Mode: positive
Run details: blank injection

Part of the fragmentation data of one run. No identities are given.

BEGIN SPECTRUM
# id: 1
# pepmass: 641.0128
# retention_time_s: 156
MZ	relative abundance
188.9176	2255
288.1323	2255
328.0020	2354
343.9968	3040
378.9556	2549
409.9638	3137
423.5047	2646
429.4821	4216
465.8051	2942
481.5760	3235
484.9852	2059
492.9980	2059
502.0564	1863
504.0328	4216
507.9538	2255
509.9462	2942
510.0193	2059
534.5784	3137
548.1457	1960
561.0085	2549
565.6085	2744
600.0399	2354
602.0263	6665
603.6844	1960
612.0408	2744
627.0508	2157
638.9360	1863
641.0094	10000
END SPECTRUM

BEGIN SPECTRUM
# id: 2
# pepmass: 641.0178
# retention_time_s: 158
MZ	relative abundance
216.2239	5754
242.9472	3014
249.0824	5069
272.9948	2603
306.0346	3426
338.9672	2740
342.8813	2603
352.9500	3014
361.0090	4383
366.1335	3151
386.9562	2329
387.2715	2740
395.0148	3289
397.0532	2740
433.0645	2466
453.4441	3700
455.9803	3974
491.9929	3974
499.9839	3700
505.8066	3700
515.0020	2466
521.9324	3014
526.9365	2191
571.7191	2191
602.0158	10000
622.0209	4520
END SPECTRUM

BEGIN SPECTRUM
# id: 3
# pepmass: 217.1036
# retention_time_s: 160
MZ	relative abundance
95.0164	740
145.0191	828
146.0634	651
153.0733	740
157.0303	562
165.0036	533
167.0471	1036
168.9096	651
176.1026	1036
193.0023	1390
207.0530	740
217.1048	10000
END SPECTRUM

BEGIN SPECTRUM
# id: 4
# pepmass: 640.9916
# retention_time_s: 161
MZ	relative abundance
137.0704	2084
159.0393	2188
228.9759	1979
266.9271	3230
273.9428	2084
274.9377	2708
288.9296	1979
289.9267	2188
299.8044	2188
309.0005	3125
316.0586	2708
318.0387	2500
331.2182	3125
346.0347	2396
365.0953	2188
368.9184	2396
427.0958	2291
454.9566	2188
456.1555	2917
481.0296	2084
496.6891	2084
508.9782	2188
597.9534	2188
602.0248	4270
603.0356	1979
622.0233	2188
639.3222	2291
640.9947	10000
END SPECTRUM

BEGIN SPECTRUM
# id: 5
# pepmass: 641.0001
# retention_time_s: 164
MZ	relative abundance
190.9598	3455
211.0886	3635
229.9386	3818
245.9830	3999
254.9273	6182
319.0049	3274
322.8827	3455
332.9562	6548
357.0110	3455
363.4480	3818
392.9290	3635
408.9973	3455
422.8829	3274
435.0508	3635
439.0448	5820
456.7704	3635
473.4621	3274
486.9796	3818
497.9882	4182
514.9420	5635
517.1042	5273
554.4147	4727
565.4581	3274
584.0263	4182
598.0018	5454
602.0206	10000
623.0538	6362
641.0003	7456
END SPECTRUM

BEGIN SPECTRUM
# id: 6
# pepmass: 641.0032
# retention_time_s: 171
MZ	relative abundance
172.9383	3914
249.9502	6089
296.9311	4783
310.0529	4783
317.9768	4783
337.0389	5435
346.9687	6304
350.8677	4131
355.0811	3696
362.9203	3914
366.8172	6089
370.3697	4783
372.9236	5435
386.9642	3696
413.9724	7393
450.8278	4348
485.4568	4565
500.0388	6089
505.6075	3914
509.8794	4565
514.0063	7173
519.9882	4783
520.4343	6958
540.0037	4131
582.0355	5000
602.0093	10000
606.9551	3914
641.0067	7607
END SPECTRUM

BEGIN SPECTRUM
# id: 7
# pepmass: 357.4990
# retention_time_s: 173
MZ	relative abundance
89.0218	697
134.9662	673
148.0518	1082
168.9456	793
172.0638	625
188.0839	673
192.0507	769
193.0465	697
198.0100	1466
204.9572	625
205.0155	601
215.9600	769
219.0196	625
224.9968	938
280.0203	673
281.0775	649
292.0195	601
296.0553	1154
296.2807	601
305.0155	673
307.9471	721
308.9030	793
316.1251	601
317.0200	577
319.0952	625
324.9098	625
353.0074	601
355.2807	10000
END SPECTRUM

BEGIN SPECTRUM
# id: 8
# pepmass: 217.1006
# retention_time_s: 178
MZ	relative abundance
157.0892	5883
158.9837	6468
165.1539	3332
167.0098	5294
171.0083	6272
180.0374	9804
183.0154	10000
186.9901	5491
189.0046	4509
192.9983	10000
193.0270	5687
198.0783	7449
201.0448	3136
END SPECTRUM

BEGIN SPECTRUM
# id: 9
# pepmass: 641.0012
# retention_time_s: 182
MZ	relative abundance
129.9680	3152
208.9465	3289
229.0030	3972
246.9384	6440
264.8375	2876
268.8973	2876
273.9991	3425
282.0307	2876
287.9417	3289
336.9211	4658
404.9763	3835
438.9085	3013
472.9791	3013
479.8959	3425
481.0538	3425
503.8600	3425
507.3939	3425
510.6211	3152
513.0279	4385
517.1066	2876
518.0084	3013
561.6453	2876
582.1337	3152
593.9647	2876
595.9748	3425
596.0397	2876
602.0105	9453
641.0011	10000
END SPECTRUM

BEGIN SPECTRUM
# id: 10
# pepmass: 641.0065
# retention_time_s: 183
MZ	relative abundance
216.8105	1359
288.9492	868
289.8674	1622
307.1667	1057
318.9691	981
343.8790	755
352.9163	906
359.1830	906
369.9835	981
401.2342	717
411.0321	717
414.9090	906
439.3810	1094
459.0245	755
477.9903	868
479.0883	1132
492.1685	906
518.0027	1170
536.0872	868
536.9919	1245
537.9822	717
602.0275	1812
604.4882	906
608.8783	1057
622.0229	792
624.8687	981
626.9688	868
641.0006	10000
END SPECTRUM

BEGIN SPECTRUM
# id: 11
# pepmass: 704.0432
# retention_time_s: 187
MZ	relative abundance
98.9778	818
112.9241	786
271.0965	598
279.1240	535
290.9268	503
314.9703	660
396.9620	1100
415.9052	535
463.5287	629
464.0313	503
465.0415	944
466.8554	723
496.9744	503
505.1882	881
507.3996	535
514.0967	786
525.9866	598
548.9890	786
577.2501	629
599.0734	535
602.8870	660
603.0225	535
621.9977	535
625.8394	566
633.0738	881
637.9751	566
644.0125	10000
677.9687	629
END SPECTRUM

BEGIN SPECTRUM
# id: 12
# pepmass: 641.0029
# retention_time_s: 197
MZ	relative abundance
101.0029	1864
148.0490	3389
162.9344	2203
181.0845	1780
251.1079	1780
259.9423	2457
268.0211	1780
323.0478	1780
330.0643	2203
387.1673	1864
393.2256	2034
396.9308	1864
420.4090	2712
423.0172	1949
456.8867	2288
512.9432	2203
516.0453	2795
522.0729	1864
532.4853	2119
542.9780	1864
549.1478	1864
566.2230	2373
586.9871	2373
590.0737	1949
618.1285	2034
622.0311	3052
639.2780	1949
640.9993	10000
END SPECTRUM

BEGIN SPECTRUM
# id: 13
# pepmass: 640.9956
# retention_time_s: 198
MZ	relative abundance
214.9868	7715
224.9583	6284
253.0322	5142
256.0010	10000
281.0952	5142
297.0348	9141
325.2085	5430
329.9568	6284
331.0438	5142
338.9744	5142
371.9714	5142
374.9984	5430
393.9742	6572
404.4239	7998
413.1555	5713
420.1077	6855
426.9876	6001
483.9851	9141
488.0577	5142
494.0577	10000
523.9435	6572
540.9833	6855
542.8563	5430
553.0577	7144
561.8185	5713
566.0402	5430
602.0106	7715
640.9983	8569
END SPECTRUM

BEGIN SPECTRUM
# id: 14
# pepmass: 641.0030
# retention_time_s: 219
MZ	relative abundance
155.0370	1493
231.0638	1493
249.0677	1884
303.9759	1559
309.9543	1428
369.0117	1559
373.0543	1688
435.9768	1364
450.9326	1428
451.2014	1559
452.9752	1753
461.9634	1428
467.0198	1688
470.8430	1559
474.9285	1428
481.4937	1559
511.5731	1493
523.0339	1688
555.0693	1559
558.0241	1559
574.0304	1688
574.1053	1624
575.9042	1428
588.7797	1624
600.5535	1364
602.0188	1948
602.5134	1428
641.0056	10000
END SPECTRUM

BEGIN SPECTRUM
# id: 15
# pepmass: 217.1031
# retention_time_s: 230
MZ	relative abundance
125.0362	984
130.9659	492
134.0239	677
166.0106	585
166.9877	984
174.9924	554
189.0451	492
191.0263	677
193.0036	2430
200.1293	892
211.0124	492
212.9013	1293
217.1055	10000
END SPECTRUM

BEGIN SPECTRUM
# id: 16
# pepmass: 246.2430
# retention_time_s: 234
MZ	relative abundance
111.0442	735
164.9872	543
173.0134	767
179.0710	543
186.9887	1118
188.0169	895
188.0403	671
191.0246	1342
222.9420	862
228.1152	543
228.2339	607
229.1470	862
235.0846	767
246.2461	10000
END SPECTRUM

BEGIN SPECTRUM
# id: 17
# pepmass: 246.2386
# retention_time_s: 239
MZ	relative abundance
81.0686	5136
102.0922	7030
121.0800	10000
131.0041	4324
175.9758	6759
177.0091	4867
186.0054	7030
193.0121	6216
209.0309	4595
229.1447	4867
229.2388	7030
END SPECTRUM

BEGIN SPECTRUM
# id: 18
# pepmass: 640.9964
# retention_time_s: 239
MZ	relative abundance
177.0172	1681
211.9600	1765
267.9373	1848
370.9953	2354
381.0166	3276
382.9283	1932
382.9614	2522
411.9806	1597
422.9791	2354
433.1029	2017
441.0001	2017
451.0273	1848
455.0135	1681
467.0089	2269
471.8829	2437
496.7758	1681
496.9226	1848
512.5640	1932
519.5363	1597
523.5397	1681
530.4816	1681
548.9763	1681
549.3907	1765
572.9709	2269
599.6940	1681
605.5884	2688
622.0206	4119
640.9999	10000
END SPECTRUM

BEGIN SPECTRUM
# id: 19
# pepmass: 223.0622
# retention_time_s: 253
MZ	relative abundance
131.0802	854
155.9724	569
190.0442	1174
195.0154	569
200.9799	1139
207.0314	1246
208.1136	890
209.0137	1602
223.0639	10000
END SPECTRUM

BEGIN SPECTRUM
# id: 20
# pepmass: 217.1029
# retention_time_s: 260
MZ	relative abundance
88.0741	570
99.9910	665
146.9948	601
157.9661	791
165.0057	759
173.1220	791
177.0101	759
189.0258	728
194.1076	633
195.0427	1171
201.0448	1171
217.1038	10000
END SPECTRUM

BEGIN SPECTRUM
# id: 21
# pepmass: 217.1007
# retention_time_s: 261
MZ	relative abundance
115.0345	10000
124.9869	6282
151.9340	5582
157.9670	7441
165.0089	5817
170.9632	3721
187.0691	5352
193.0015	8376
209.0647	6047
213.0981	8376
END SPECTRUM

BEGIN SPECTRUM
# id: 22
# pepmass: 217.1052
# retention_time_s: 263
MZ	relative abundance
86.9740	540
98.9741	871
100.9907	901
110.9707	511
123.0399	691
133.9286	511
157.0424	511
158.0075	721
169.0639	1051
169.9892	841
176.0303	1081
185.0805	571
193.0020	1021
193.0552	811
207.0203	601
211.0191	1592
217.1019	10000
END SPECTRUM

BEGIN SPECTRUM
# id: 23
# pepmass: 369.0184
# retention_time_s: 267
MZ	relative abundance
161.0132	3901
169.9371	9023
172.8773	4146
181.0812	6343
188.0973	4878
193.9563	4390
207.0697	7075
245.9274	4878
247.9363	5122
255.1048	5122
255.9290	7559
265.9428	4634
275.0091	3901
286.1010	5854
306.9176	5610
309.1746	6099
311.0302	4390
315.9118	5122
321.1167	3901
329.1597	5366
330.9821	8291
344.1985	4878
348.7152	4146
351.0087	5854
355.6741	3901
369.0193	10000
END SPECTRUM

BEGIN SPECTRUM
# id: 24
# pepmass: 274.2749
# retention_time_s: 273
MZ	relative abundance
99.9842	627
107.0547	798
159.0045	854
166.0544	570
205.0651	484
206.8729	541
226.9773	854
232.9293	484
257.1506	769
257.1971	1025
274.2753	10000
END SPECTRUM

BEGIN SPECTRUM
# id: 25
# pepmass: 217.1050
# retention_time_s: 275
MZ	relative abundance
122.0210	1003
136.0104	767
159.0047	472
165.0094	531
170.0018	1298
170.0832	620
177.0007	856
180.0347	649
183.0152	1003
193.0038	1151
215.1008	531
217.1075	10000
END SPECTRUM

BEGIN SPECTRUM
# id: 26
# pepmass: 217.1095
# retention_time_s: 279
MZ	relative abundance
128.9861	10000
137.0224	6862
143.0244	6469
154.0702	3724
160.9184	3921
170.0311	4902
173.0451	3530
174.9946	5488
175.0641	5488
191.0591	4118
193.0114	3333
205.0044	3921
214.0242	3724
END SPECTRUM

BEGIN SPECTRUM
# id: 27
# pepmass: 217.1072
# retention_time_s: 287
MZ	relative abundance
100.9894	1224
111.1141	587
130.9984	434
134.8683	434
134.9668	587
145.0308	1199
152.1454	587
160.0896	459
163.9646	459
167.0308	867
169.0098	1021
172.9881	561
174.1095	638
192.9944	485
194.9802	587
199.1194	587
206.0236	688
215.0873	561
217.1033	10000
END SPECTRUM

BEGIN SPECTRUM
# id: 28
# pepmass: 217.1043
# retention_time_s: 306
MZ	relative abundance
84.9587	651
100.9905	582
121.0418	993
123.0185	685
149.0127	959
155.9767	1027
179.0606	548
183.0124	616
189.0917	993
192.9995	856
198.0429	1027
198.1160	719
205.0079	788
211.0112	993
212.0173	719
217.1055	10000
END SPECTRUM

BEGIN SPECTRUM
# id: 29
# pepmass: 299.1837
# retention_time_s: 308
MZ	relative abundance
157.9119	522
158.9294	644
162.0845	767
170.9570	767
192.9777	552
195.0739	552
214.0570	859
224.0523	920
225.0767	491
227.0046	1320
237.1905	736
240.0191	767
241.1581	767
248.0828	675
253.1746	522
264.9985	1013
275.0586	706
283.2152	675
284.1770	675
297.1639	491
297.2451	522
299.1817	10000
END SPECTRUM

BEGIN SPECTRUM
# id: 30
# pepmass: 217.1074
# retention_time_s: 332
MZ	relative abundance
119.0180	977
133.9266	562
134.8823	503
151.9354	503
156.0756	651
174.9783	562
176.0181	681
193.0042	1006
200.1229	917
215.0524	977
217.1049	10000
END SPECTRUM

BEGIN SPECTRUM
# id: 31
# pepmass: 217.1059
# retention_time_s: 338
MZ	relative abundance
174.9936	793
178.9835	680
192.9944	510
194.0844	538
212.8529	1020
212.9543	623
217.1041	10000
END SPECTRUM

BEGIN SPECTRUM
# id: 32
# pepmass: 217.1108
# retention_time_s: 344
MZ	relative abundance
74.9267	6537
116.0015	7310
142.1319	10000
170.9828	7694
210.0288	7310
214.9521	9231
END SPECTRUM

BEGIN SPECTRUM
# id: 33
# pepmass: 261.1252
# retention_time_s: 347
MZ	relative abundance
191.0262	5665
227.0358	10000
239.7562	9664
END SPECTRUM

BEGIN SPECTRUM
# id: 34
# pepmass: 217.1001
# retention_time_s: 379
MZ	relative abundance
84.9587	2762
147.0492	3419
151.0504	4209
162.0069	3551
187.9237	2630
193.0048	5130
194.0182	3288
203.1026	10000
209.0856	3288
211.9504	2500
211.9957	4339
212.1050	3026
215.0580	3158
END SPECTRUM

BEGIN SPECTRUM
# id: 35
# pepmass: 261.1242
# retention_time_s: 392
MZ	relative abundance
139.1098	3912
187.0531	7823
204.0311	6304
220.0020	4348
220.8605	5000
238.0162	5216
243.1761	4564
249.0592	3912
259.1575	10000
END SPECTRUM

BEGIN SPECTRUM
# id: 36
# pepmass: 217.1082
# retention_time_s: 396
MZ	relative abundance
100.9918	7059
108.9475	5589
119.0616	6467
134.0152	7645
134.8815	5882
149.0175	10000
150.9052	5000
174.9464	4704
174.9989	6766
177.0101	6766
192.9782	6467
193.0022	5882
END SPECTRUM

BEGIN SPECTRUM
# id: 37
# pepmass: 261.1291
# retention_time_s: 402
MZ	relative abundance
97.0766	1331
173.0412	887
174.0133	1331
194.9080	614
218.9932	751
261.1328	10000
END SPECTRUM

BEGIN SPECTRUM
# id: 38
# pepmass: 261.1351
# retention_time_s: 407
MZ	relative abundance
142.9983	613
214.1419	552
225.0365	1196
235.1737	644
246.1109	1074
261.1312	10000
END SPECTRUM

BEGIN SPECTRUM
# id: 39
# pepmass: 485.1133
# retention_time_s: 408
MZ	relative abundance
149.0076	668
193.9884	562
203.0522	454
216.9885	695
298.1997	989
305.1101	481
311.1458	508
357.0931	588
373.2368	588
427.0253	508
443.0484	668
453.2330	454
483.3342	454
485.1123	10000
END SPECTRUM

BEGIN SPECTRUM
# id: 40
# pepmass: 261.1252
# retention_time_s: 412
MZ	relative abundance
219.1754	4186
233.0132	7903
244.0640	5349
244.1156	5580
259.2559	10000
END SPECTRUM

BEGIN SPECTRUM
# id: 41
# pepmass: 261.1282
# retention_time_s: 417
MZ	relative abundance
191.0076	476
221.0047	340
221.0633	340
261.1288	10000
END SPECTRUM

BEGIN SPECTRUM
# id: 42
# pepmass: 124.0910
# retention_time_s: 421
MZ	relative abundance
84.0625	10000
END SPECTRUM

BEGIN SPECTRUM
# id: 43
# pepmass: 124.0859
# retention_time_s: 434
MZ	relative abundance
107.0584	372
124.0866	10000
END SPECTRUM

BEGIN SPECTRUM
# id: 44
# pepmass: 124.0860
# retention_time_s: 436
MZ	relative abundance
83.0650	520
112.0573	769
124.0876	10000
END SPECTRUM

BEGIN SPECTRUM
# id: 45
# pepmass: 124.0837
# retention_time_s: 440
MZ	relative abundance
83.0575	1338
95.0636	682
124.0876	10000
END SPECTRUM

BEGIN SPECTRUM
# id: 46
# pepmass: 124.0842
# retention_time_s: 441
MZ	relative abundance
83.0608	586
124.0857	10000
END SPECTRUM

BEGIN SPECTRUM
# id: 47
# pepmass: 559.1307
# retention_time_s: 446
MZ	relative abundance
167.0527	290
212.9652	290
223.0622	256
232.9771	244
239.0936	290
268.9958	197
282.0527	197
290.0126	232
297.0800	186
338.1831	232
355.0707	232
359.0629	197
373.1025	592
459.2480	197
469.8714	232
557.3460	197
559.1349	10000
END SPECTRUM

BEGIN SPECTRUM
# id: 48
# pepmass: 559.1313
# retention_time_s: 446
MZ	relative abundance
225.0426	651
237.1025	300
270.9515	267
288.0074	317
299.0577	284
300.0677	417
302.1458	417
350.9804	300
357.0703	768
372.1089	918
374.0979	935
381.1533	468
396.9712	351
437.2345	267
494.9901	317
544.2889	284
559.1290	10000
END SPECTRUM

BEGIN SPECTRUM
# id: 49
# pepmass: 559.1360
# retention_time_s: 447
MZ	relative abundance
107.9660	5311
225.0448	5627
226.0706	5000
228.0247	6250
283.0137	9066
288.0868	5000
295.2442	6250
316.8877	8127
357.0818	7500
371.0974	6561
384.6966	6250
429.3383	10000
487.5282	7500
491.9324	6250
494.9936	5311
520.2208	5939
542.0097	5939
END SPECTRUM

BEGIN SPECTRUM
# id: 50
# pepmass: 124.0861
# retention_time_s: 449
MZ	relative abundance
83.0628	582
116.9703	496
124.0863	10000
END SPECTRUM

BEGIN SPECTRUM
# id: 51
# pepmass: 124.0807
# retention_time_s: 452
MZ	relative abundance
123.0883	941
123.9628	422
124.0402	1362
124.0874	10000
END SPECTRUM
